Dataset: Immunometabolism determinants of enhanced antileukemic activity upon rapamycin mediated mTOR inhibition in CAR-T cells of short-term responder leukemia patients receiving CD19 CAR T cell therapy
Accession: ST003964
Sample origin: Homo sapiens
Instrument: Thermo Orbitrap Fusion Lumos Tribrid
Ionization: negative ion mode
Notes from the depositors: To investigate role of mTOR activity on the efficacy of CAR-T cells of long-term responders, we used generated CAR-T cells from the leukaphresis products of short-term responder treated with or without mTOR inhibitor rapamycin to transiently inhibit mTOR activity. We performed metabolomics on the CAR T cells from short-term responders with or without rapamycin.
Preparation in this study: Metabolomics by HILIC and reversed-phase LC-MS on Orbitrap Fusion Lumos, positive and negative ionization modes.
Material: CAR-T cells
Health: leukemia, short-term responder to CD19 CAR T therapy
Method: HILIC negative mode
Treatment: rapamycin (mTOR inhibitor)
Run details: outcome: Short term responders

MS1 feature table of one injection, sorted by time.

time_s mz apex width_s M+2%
658 203.0557 5.9e4 5 -
658 165.0194 5.3e4 5 -
658 114.9363 5.1e4 7 -
658 147.0298 4.4e4 5 -
658 105.0194 4.2e4 9 -
659 375.1262 3.9e5 6 -
659 267.0655 2.1e5 10 -
659 115.0401 2.0e5 22 -
659 449.1748 2.0e5 5 -
659 285.9996 2.0e5 7 -
659 129.0558 1.5e5 32 -
659 333.0792 1.4e5 4 -
659 101.0609 1.3e5 7 -
659 417.3222 5.2e4 7 -
659 179.9972 4.8e4 5 -
659 193.0656 4.3e4 4 -
659 83.0503 4.3e4 4 -
659 173.0459 4.0e4 7 -
659 235.0763 1.9e5 6 -
659 239.9701 5.3e4 53 -
660 579.1755 3.3e5 7 -
660 87.0088 2.3e5 6 -
660 158.9391 2.0e5 12 -
660 335.0757 1.1e5 6 -
660 284.2676 1.1e5 100 -
660 237.0570 9.5e4 8 -
660 165.9816 8.8e4 9 -
660 471.1564 7.3e4 4 -
660 373.0665 7.1e4 8 -
660 127.0401 5.4e4 17 -
661 72.9931 2.1e5 10 -
661 453.1038 1.8e5 2 -
661 96.9763 1.8e5 2 -
661 489.0342 1.8e5 2 -
661 661.1793 1.3e5 4 -
661 287.0519 1.2e5 4 -
661 125.9000 8.0e4 78 -
661 281.0443 6.0e4 6 -
661 236.5899 5.3e4 2 -
661 483.1009 3.5e5 4 -
